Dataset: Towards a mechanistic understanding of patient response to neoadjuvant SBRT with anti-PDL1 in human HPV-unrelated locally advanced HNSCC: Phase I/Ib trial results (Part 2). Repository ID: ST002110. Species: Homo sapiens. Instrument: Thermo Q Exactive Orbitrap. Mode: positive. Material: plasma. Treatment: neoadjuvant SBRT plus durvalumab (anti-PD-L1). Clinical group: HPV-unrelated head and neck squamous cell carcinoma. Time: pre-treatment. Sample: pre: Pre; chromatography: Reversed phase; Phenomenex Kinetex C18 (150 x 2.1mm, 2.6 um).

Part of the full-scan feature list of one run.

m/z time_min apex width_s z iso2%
131.534 0.19 4.9e5 2 - -
190.979 0.56 1.5e6 1 - -
192.976 0.56 8.6e5 1 - -
149.953 0.56 7.6e5 2 - -
194.975 0.56 5.3e5 1 - -
281.994 0.58 1.1e6 3 - -
286.941 0.58 9.4e5 3 - -
270.964 0.58 8.4e5 3 1 -
166.064 0.58 6.8e5 3 - -
156.984 0.58 6.7e5 3 - -
315.941 0.58 4.4e5 3 - -
194.059 0.58 4.2e5 3 - -
169.046 0.58 1.4e6 3 1 15
74.530 0.58 1.1e6 2 - -
91.542 0.58 7.1e5 3 - -
243.997 0.58 5.1e5 3 - -
265.015 0.59 3.5e6 3 1 27
141.006 0.59 1.4e6 3 1 50
182.033 0.59 7.6e5 3 - -
71.029 0.59 7.4e5 3 - -
95.545 0.59 6.7e5 3 - -
353.946 0.59 6.3e5 3 - -
114.558 0.59 5.5e5 2 - -
165.051 0.59 4.4e5 3 - -
94.045 0.60 5.6e7 3 1 -
151.035 0.60 5.3e7 3 1 14
82.537 0.60 4.6e7 3 - -
123.040 0.60 3.7e7 3 1 14
128.019 0.60 1.3e7 3 1 13
73.532 0.60 9.8e6 3 - -
95.044 0.60 8.1e6 3 - -
110.009 0.60 8.0e6 3 1 13
83.536 0.60 6.6e6 3 - -
152.036 0.60 5.9e6 3 1 -
83.037 0.60 5.8e6 3 - -
100.024 0.60 5.6e6 3 1 13
94.545 0.60 4.9e6 3 - -
124.041 0.60 4.6e6 3 1 4
164.067 0.60 4.6e6 3 1 -
82.014 0.60 3.6e6 3 - -
